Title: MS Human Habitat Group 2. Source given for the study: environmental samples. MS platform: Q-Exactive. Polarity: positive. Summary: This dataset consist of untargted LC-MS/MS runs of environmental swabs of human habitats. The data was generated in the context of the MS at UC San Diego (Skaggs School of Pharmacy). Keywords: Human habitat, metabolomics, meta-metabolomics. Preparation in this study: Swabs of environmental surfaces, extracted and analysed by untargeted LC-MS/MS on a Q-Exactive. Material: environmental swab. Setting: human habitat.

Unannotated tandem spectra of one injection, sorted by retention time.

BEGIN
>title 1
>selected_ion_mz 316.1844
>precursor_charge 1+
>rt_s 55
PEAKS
85.0409 25.3
86.0977 18.2
102.0928 22.1
116.0709 69.7
137.0249 15.4
137.0728 20.2
149.0597 56.2
150.0649 22.9
173.1311 17.1
182.0953 26.6
185.0146 27.9
200.1029 100.0
201.1081 8.7
201.1265 29.1
203.0226 74.6
217.0779 18.8
221.0334 45.1
298.1813 23.0
END

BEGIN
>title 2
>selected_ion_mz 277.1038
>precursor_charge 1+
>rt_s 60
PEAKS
87.0452 4.6
97.0299 9.5
125.0613 4.3
125.0975 7.8
143.1086 7.8
149.0254 34.8
171.0855 16.7
179.1082 6.4
180.0929 10.2
198.0848 4.2
199.0653 6.5
205.0883 4.2
207.1041 4.5
223.0984 4.5
235.1717 6.8
259.0904 7.8
259.1148 100.0
260.1230 15.4
END

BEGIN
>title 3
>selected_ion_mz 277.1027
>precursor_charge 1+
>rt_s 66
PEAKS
85.0295 4.6
87.0452 4.6
95.0502 4.3
97.0298 2.6
97.0661 2.2
99.0450 3.5
109.0664 2.5
111.0817 3.9
114.0916 16.8
123.0815 2.4
137.0616 2.1
149.0253 22.9
151.0765 2.2
205.0884 2.0
235.1725 5.3
259.0904 5.8
259.1149 100.0
260.1180 9.1
END

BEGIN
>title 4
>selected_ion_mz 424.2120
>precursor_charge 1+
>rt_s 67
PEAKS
84.9611 4.5
188.0609 2.0
198.0467 16.2
206.0726 2.0
216.0246 2.5
216.0542 100.0
217.0580 7.3
234.0437 1.2
234.0648 27.4
235.0718 2.7
311.1275 51.7
312.1317 10.1
329.1387 7.2
END

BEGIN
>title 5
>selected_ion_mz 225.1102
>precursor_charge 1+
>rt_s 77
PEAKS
93.0715 7.0
95.0508 13.5
99.0457 10.1
100.1138 10.9
107.0872 6.7
109.0666 13.0
111.0822 10.0
114.0932 22.5
123.0824 8.0
149.0983 9.6
151.0777 9.5
155.0727 7.9
167.1093 7.1
181.0527 8.7
207.1035 9.8
207.1415 6.3
209.0844 6.1
225.1137 100.0
END

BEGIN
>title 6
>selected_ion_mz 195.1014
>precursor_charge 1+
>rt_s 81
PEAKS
89.0602 53.6
93.0713 15.4
95.0496 24.9
105.0703 15.2
107.0859 49.7
109.0652 28.5
123.0808 15.2
131.0856 22.5
133.0859 15.3
135.0442 26.2
135.0805 35.0
137.0599 38.7
149.0961 43.4
151.0753 25.8
153.0908 15.9
177.0910 38.6
179.0700 15.2
195.1042 100.0
END

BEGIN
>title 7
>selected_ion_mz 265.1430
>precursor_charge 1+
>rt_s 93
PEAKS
95.0497 53.2
105.0703 46.3
109.0651 56.3
119.0858 73.1
120.0811 79.7
135.0805 97.2
147.0802 53.4
159.0804 48.1
159.1166 44.1
161.0959 54.6
165.0909 59.9
175.0753 100.0
175.1116 59.3
187.1118 70.4
201.1274 59.2
203.1066 69.3
229.1222 44.3
247.1326 80.2
END

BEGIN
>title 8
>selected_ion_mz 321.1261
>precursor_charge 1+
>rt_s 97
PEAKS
87.0453 3.5
95.0502 2.1
99.0453 5.0
109.0661 3.8
125.0612 3.2
139.0397 2.7
165.0927 3.6
181.0519 5.6
207.0571 6.4
207.0917 6.2
233.0718 3.2
241.1469 3.7
257.0723 4.0
280.1792 5.2
303.1076 3.7
303.1412 100.0
304.1443 16.7
305.1441 5.4
END

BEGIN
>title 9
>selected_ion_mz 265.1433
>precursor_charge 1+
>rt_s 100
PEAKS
95.0496 50.7
105.0703 56.2
109.0651 57.3
119.0857 65.1
121.0650 49.1
135.0806 84.3
145.1012 49.0
159.0804 50.5
159.1167 53.1
161.0962 69.6
165.0911 64.1
175.0754 100.0
175.1114 64.8
187.1116 61.6
201.1273 50.1
203.1065 75.7
229.1223 48.7
247.1327 79.4
END

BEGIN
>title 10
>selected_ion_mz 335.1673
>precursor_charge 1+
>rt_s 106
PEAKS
303.1412 100.0
304.1445 16.9
305.1463 2.1
335.1674 44.9
END

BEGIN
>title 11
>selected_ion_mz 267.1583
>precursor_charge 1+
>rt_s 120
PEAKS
89.0602 21.6
95.0496 17.5
99.0445 38.9
101.0601 18.2
109.0650 21.8
121.1013 18.2
123.0806 31.1
125.0598 19.0
141.0909 20.7
149.0961 28.1
167.1066 28.1
189.1273 25.5
191.1065 34.9
207.1379 18.0
209.1171 100.0
231.1377 24.2
249.1483 57.8
267.1577 64.1
END

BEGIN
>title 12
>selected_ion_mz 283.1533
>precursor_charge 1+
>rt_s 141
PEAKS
93.0703 23.9
95.0496 100.0
95.0860 20.9
99.0445 75.6
107.0859 21.0
109.0651 41.7
111.0807 21.0
123.0806 31.3
139.0753 30.8
153.0910 47.5
165.0910 30.1
183.1016 27.9
205.1224 23.2
207.1015 26.1
225.1113 30.1
247.1327 33.7
265.1428 52.9
283.1514 95.7
END

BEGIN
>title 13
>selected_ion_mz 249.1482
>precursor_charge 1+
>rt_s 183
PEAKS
81.0705 23.3
85.0653 27.2
93.0704 27.2
95.0496 24.7
95.0859 26.1
99.0444 29.2
105.0701 26.3
107.0858 27.4
109.0651 32.4
119.0856 23.4
123.0806 26.6
131.0856 37.5
133.1012 23.5
145.1011 36.7
163.1116 22.9
171.1190 23.5
191.1064 35.6
249.1505 100.0
END

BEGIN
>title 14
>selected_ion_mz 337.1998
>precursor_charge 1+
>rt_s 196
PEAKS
81.0705 4.1
89.0603 5.2
93.0704 4.2
95.0496 5.9
95.0860 5.3
99.0445 7.4
107.0495 9.9
107.0860 4.5
109.0651 6.9
119.0858 4.0
123.0807 6.2
125.0963 6.2
135.0806 4.4
137.0961 4.7
141.0911 3.8
149.0982 4.0
153.0910 5.1
337.1981 100.0
END

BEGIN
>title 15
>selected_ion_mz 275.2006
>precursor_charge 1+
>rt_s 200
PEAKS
81.0705 25.5
93.0704 31.5
95.0860 42.4
99.0444 29.2
107.0859 39.1
109.0650 31.3
109.1015 36.1
111.0808 25.0
119.0872 31.7
121.1013 48.4
133.1012 35.3
135.0804 24.7
145.1012 26.4
147.1168 32.3
149.0961 23.5
149.1344 23.9
151.0390 24.4
189.1272 100.0
END

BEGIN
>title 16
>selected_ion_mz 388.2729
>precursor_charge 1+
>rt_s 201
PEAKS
81.0705 55.1
89.0602 70.2
93.0713 52.3
95.0495 52.1
99.0445 100.0
107.0858 69.4
109.0650 64.6
111.0807 50.0
123.0806 65.8
125.0962 99.7
135.0805 52.4
137.0597 74.6
143.1066 57.8
149.0961 49.0
167.0703 69.3
181.0494 84.6
209.0839 54.2
291.1953 48.0
END

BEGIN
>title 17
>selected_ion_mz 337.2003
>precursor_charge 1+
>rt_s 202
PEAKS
81.0704 17.7
93.0703 17.9
95.0496 19.7
95.0860 25.3
99.0444 25.0
107.0870 19.7
109.0651 23.0
109.1014 18.1
111.0807 14.5
123.0805 21.4
125.0962 21.7
127.1118 14.3
135.0805 16.7
137.0963 14.4
149.0963 16.5
151.0753 14.2
153.0908 20.6
337.1979 100.0
END

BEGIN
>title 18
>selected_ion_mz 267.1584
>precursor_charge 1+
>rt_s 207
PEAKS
81.0704 59.1
85.0653 54.3
93.0703 63.6
95.0859 63.6
97.0652 61.9
99.0444 100.0
101.0600 56.2
107.0858 83.6
109.0650 61.3
121.1012 57.8
123.0806 63.9
145.1012 61.6
163.1117 56.3
181.1220 78.7
209.1169 65.3
233.1535 52.9
249.1483 71.4
267.1621 96.8
END

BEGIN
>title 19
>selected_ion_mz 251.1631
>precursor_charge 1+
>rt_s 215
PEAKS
85.0653 17.2
93.0703 37.4
95.0859 9.8
99.0444 12.8
105.0702 12.2
107.0858 13.2
109.0651 13.3
111.0807 8.2
123.0806 21.4
125.0962 22.8
133.1012 35.3
147.1168 10.6
151.1117 25.3
157.1011 7.9
169.1222 18.3
175.1117 17.3
233.1531 15.0
251.1620 100.0
END

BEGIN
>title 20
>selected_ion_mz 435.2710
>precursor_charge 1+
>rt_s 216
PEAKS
81.0705 51.4
95.0860 58.8
97.1016 48.1
99.0445 68.0
107.0858 53.4
109.0653 53.1
109.1015 72.2
123.0806 50.1
125.0962 100.0
127.0754 47.9
167.0702 76.7
173.1175 86.6
181.0496 47.8
217.1465 50.8
275.1483 47.6
335.1829 55.2
377.2310 76.2
417.2603 64.7
END

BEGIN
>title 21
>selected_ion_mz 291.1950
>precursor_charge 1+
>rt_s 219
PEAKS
81.0704 89.8
93.0703 79.7
95.0860 77.8
99.0445 91.0
105.0702 68.7
107.0859 98.6
109.0651 77.7
119.0857 83.7
123.0806 75.9
125.0962 71.8
135.0804 71.3
143.1066 100.0
145.1013 75.4
147.1168 77.0
149.0961 85.8
163.1117 73.7
273.1891 73.1
275.2048 87.6
END

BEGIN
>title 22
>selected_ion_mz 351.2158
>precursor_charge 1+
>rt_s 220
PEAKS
93.0703 23.8
99.0444 58.1
101.0601 44.8
107.0858 29.5
109.0651 26.8
123.0805 24.5
125.0961 36.4
135.0803 22.6
147.1168 21.3
149.0961 26.0
167.1068 23.1
183.1015 40.4
189.1272 21.4
209.1168 33.1
293.1740 35.5
315.1951 25.9
333.2049 38.7
351.2204 100.0
END

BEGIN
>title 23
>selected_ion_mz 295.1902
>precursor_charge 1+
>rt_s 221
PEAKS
81.0705 63.4
93.0703 86.8
95.0859 78.6
99.0445 87.9
99.0809 62.2
107.0858 78.9
109.0651 100.0
109.1014 56.7
111.0807 67.8
123.0806 74.2
125.0962 85.1
127.0755 81.9
133.1012 61.3
137.0597 70.8
153.0910 89.2
167.1066 67.1
209.1169 70.7
277.1841 66.3
END

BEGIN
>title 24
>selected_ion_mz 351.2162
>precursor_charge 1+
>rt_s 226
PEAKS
81.0705 11.3
93.0703 12.8
95.0860 13.5
99.0445 23.4
107.0859 14.4
109.0651 11.7
111.0808 10.4
123.0807 14.3
125.0962 22.6
149.0960 13.9
165.0910 10.6
167.1067 11.7
183.1018 10.3
189.1272 10.4
209.1170 21.5
315.1946 12.6
333.2051 25.8
351.2142 100.0
END

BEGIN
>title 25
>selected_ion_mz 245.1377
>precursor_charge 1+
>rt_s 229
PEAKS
81.0704 14.6
83.0861 34.8
93.0703 9.3
95.0860 12.6
97.1016 83.0
107.0858 29.7
109.1014 12.6
124.0870 20.8
125.0961 100.0
126.0995 10.9
135.0805 11.8
171.1016 18.6
180.1744 10.8
189.1119 85.3
190.1156 10.1
226.1799 41.5
227.1308 11.1
227.1832 17.7
END

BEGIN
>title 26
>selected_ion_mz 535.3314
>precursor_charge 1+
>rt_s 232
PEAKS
81.0704 4.9
89.0602 5.3
93.0704 4.7
95.0496 5.4
99.0445 6.2
107.0859 6.6
109.0651 5.5
111.0807 4.5
125.0962 8.1
135.0803 4.7
137.0598 8.5
149.0960 4.9
199.0961 6.1
213.1118 10.7
373.1858 5.0
419.2425 7.5
477.2847 5.1
535.3288 100.0
END

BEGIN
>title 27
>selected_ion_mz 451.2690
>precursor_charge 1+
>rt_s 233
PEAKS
93.0703 5.2
95.0496 5.4
95.0870 5.5
99.0455 8.0
107.0858 6.7
109.0664 5.6
109.1016 4.7
119.0858 4.6
123.0805 5.1
125.0977 8.4
137.0597 7.2
149.0981 4.8
165.0907 6.8
249.1507 4.7
309.1666 5.7
419.2400 6.7
433.2579 8.7
451.2680 100.0
END

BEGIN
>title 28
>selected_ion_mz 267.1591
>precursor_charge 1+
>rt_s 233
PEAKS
81.0704 21.4
85.0653 22.1
93.0703 21.7
95.0496 16.3
95.0859 22.8
99.0445 25.9
107.0858 26.2
109.0663 20.0
121.1013 24.2
123.0806 24.4
125.0962 20.2
133.1012 19.0
149.0961 16.7
209.1170 33.6
233.1536 18.7
249.1522 21.9
249.1886 18.6
267.1565 100.0
END

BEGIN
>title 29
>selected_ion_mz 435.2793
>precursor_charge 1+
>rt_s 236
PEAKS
93.0703 6.4
95.0496 5.9
95.0860 7.5
99.0444 8.9
107.0859 8.0
109.0651 9.4
109.1015 5.4
119.0858 5.5
121.1015 5.7
123.0807 5.9
125.0962 10.8
133.1012 6.2
149.0596 6.3
167.0702 7.7
181.0496 5.4
183.1040 5.4
209.0803 8.2
435.2781 100.0
END

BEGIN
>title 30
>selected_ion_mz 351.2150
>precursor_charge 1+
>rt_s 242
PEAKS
81.0704 47.6
93.0703 56.5
95.0506 38.6
95.0859 100.0
99.0444 68.2
107.0859 58.1
109.0664 45.1
109.1015 43.7
111.0820 36.4
113.0963 39.8
119.0857 38.0
121.1014 38.5
123.0806 60.9
125.0962 48.0
133.1012 36.4
135.0804 35.6
149.0982 37.0
333.2110 38.7
END

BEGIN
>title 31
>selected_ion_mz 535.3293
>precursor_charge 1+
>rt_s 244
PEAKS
83.0861 7.6
93.0703 6.6
95.0860 6.7
99.0445 6.1
107.0859 10.3
109.0651 6.1
111.0807 7.9
123.0805 6.3
125.0963 14.1
137.0598 7.7
175.0979 7.5
184.0733 6.9
189.1137 5.9
213.1116 10.0
227.1273 10.4
335.1824 7.7
401.2170 12.2
535.3285 100.0
END

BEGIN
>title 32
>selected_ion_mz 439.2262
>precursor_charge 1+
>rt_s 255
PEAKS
81.0705 7.1
93.0703 9.4
95.0496 7.5
95.0860 12.0
99.0445 9.0
107.0871 8.7
109.0664 8.0
109.1014 8.8
111.0820 6.6
121.1013 6.4
123.0821 6.4
125.0978 8.7
163.1116 6.9
195.0996 7.3
211.0938 11.8
251.1295 7.4
267.1246 7.4
439.2288 100.0
END

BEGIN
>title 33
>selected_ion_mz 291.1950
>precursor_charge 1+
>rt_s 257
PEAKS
81.0705 62.1
93.0704 60.3
95.0860 66.7
99.0445 57.5
107.0859 86.8
109.0664 79.3
119.0858 82.1
121.1028 58.6
123.0821 65.3
133.1012 59.5
135.0805 68.1
145.1030 60.1
147.1167 56.6
149.0962 95.8
151.1116 76.6
163.1118 58.7
273.1845 64.5
275.2050 100.0
END

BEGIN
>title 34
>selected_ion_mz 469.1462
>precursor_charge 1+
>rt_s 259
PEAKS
81.0705 52.3
87.0455 58.0
93.0714 45.2
95.0860 71.8
97.1015 49.0
99.0445 80.9
107.0859 68.9
109.0651 55.8
109.1015 46.6
111.0808 40.6
123.0807 45.8
125.0964 100.0
133.1012 58.3
135.0807 41.8
183.1016 43.1
209.1170 46.5
417.2627 54.0
435.2765 81.1
END

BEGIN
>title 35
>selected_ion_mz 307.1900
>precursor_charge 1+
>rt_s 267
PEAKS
81.0704 36.4
85.0653 33.0
93.0703 40.7
95.0495 34.0
95.0860 45.1
99.0444 66.2
99.0808 34.0
107.0859 59.3
109.0650 46.3
121.1013 36.3
123.0806 46.0
125.0961 32.4
135.0822 43.4
163.0751 39.4
193.1221 34.6
205.1222 75.4
289.1797 100.0
291.1998 50.9
END

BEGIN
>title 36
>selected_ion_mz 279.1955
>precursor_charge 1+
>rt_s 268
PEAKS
81.0705 76.7
93.0704 42.8
95.0496 37.6
95.0860 71.8
99.0445 35.0
99.0809 39.1
105.0703 31.6
107.0859 41.7
109.0651 51.5
109.1016 44.0
111.0808 29.2
121.1013 35.0
125.0962 28.9
149.0233 51.1
151.1117 64.4
163.1114 34.7
261.1889 31.0
279.1995 100.0
END

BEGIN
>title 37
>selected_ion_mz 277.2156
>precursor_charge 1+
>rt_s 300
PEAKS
79.0548 42.3
81.0704 100.0
91.0547 55.7
93.0703 98.7
95.0859 94.7
105.0702 56.1
107.0858 94.9
109.0651 36.1
109.1015 56.0
119.0856 48.8
121.1013 75.8
133.1012 51.9
135.1168 66.2
147.1167 39.6
149.0233 46.6
149.1325 43.5
151.1115 37.3
181.1223 33.2
END

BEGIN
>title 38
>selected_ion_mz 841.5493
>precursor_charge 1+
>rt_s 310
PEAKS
81.0704 0.6
89.0603 1.5
93.0703 0.7
95.0496 0.5
95.0869 0.7
107.0870 0.8
109.1015 0.6
119.0859 0.5
125.0963 1.0
133.0863 0.7
184.0732 0.7
189.1147 0.6
227.1272 0.9
841.5493 100.0
END

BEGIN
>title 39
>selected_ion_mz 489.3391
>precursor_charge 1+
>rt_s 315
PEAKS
89.0602 1.0
489.3392 100.0
END

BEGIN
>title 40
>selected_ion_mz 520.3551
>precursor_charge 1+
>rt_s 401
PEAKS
85.0771 8.0
85.1023 5.9
87.0453 10.4
89.0612 65.7
91.9288 8.3
133.0876 37.7
177.1135 7.9
251.0470 46.5
307.1094 66.1
308.1168 18.4
363.1719 100.0
364.1815 23.3
419.2424 33.1
420.2431 5.9
441.3644 25.1
475.3066 25.9
493.8451 6.8
503.2335 6.0
END

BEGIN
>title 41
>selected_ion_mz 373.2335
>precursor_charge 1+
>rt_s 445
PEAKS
89.0607 3.3
90.9771 66.7
109.1023 4.1
212.9590 2.8
327.2274 100.0
328.2298 22.4
336.1979 2.7
373.2352 26.0
END

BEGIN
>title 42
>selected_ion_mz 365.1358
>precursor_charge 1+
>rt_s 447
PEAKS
89.0609 7.0
90.9778 6.5
94.9083 2.9
109.1028 4.2
149.1348 3.2
151.0980 6.7
162.9992 6.1
184.8912 16.6
241.9293 4.0
257.2291 3.4
299.1243 4.4
303.2367 20.0
304.1833 3.3
319.2278 4.4
365.1364 100.0
END

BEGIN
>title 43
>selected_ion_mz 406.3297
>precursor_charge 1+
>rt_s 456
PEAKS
87.0450 5.5
89.0610 27.5
133.0870 9.1
135.0043 8.5
170.0193 5.2
228.2048 5.2
269.0439 10.4
360.3235 86.7
361.3336 27.3
387.8981 6.1
396.1720 5.6
406.3289 100.0
END

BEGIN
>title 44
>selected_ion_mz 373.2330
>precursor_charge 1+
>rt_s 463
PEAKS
80.9490 3.6
89.0610 4.4
90.9771 76.4
123.9967 2.9
173.0309 3.1
327.1930 7.2
327.2268 100.0
328.2320 24.9
373.2364 25.6
END

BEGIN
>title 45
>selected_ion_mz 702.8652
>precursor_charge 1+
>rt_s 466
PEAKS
90.9771 37.8
158.9640 46.3
159.9672 1.3
226.9513 100.0
227.9546 4.0
228.9556 1.2
294.9385 6.5
362.9260 18.9
363.9292 1.3
430.9138 6.4
END

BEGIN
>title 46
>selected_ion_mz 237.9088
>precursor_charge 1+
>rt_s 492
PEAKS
84.9611 31.2
87.0450 10.5
89.0602 90.2
90.9782 22.0
95.0502 9.0
105.0350 97.6
133.0876 38.9
153.0928 9.1
163.0753 100.0
183.9129 10.8
200.9202 12.9
201.9252 10.6
213.9257 59.6
214.9250 10.9
218.9321 19.4
228.9168 8.3
231.9355 8.8
237.9122 54.1
END

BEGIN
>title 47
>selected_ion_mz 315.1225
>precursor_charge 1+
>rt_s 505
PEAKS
97.9186 1.1
102.0926 2.8
103.8936 1.0
105.0351 20.9
106.0378 1.3
149.0597 100.0
150.0632 12.7
156.8876 1.3
177.8343 1.2
266.9124 1.4
END

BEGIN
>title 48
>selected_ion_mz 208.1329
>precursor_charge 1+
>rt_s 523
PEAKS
84.9608 6.8
87.0451 6.4
95.0867 7.2
99.0451 6.6
107.0505 16.3
121.0665 13.4
123.0822 18.1
133.1026 7.0
149.0598 100.0
149.0977 11.9
151.0399 6.2
151.1131 6.4
177.0569 20.8
184.9718 16.2
185.9300 16.0
192.1047 14.4
203.9379 52.6
208.1364 73.6
END

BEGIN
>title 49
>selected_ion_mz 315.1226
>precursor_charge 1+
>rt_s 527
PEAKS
102.0929 4.7
105.0350 18.7
149.0596 100.0
150.0632 12.7
291.1380 1.1
293.8643 1.7
END
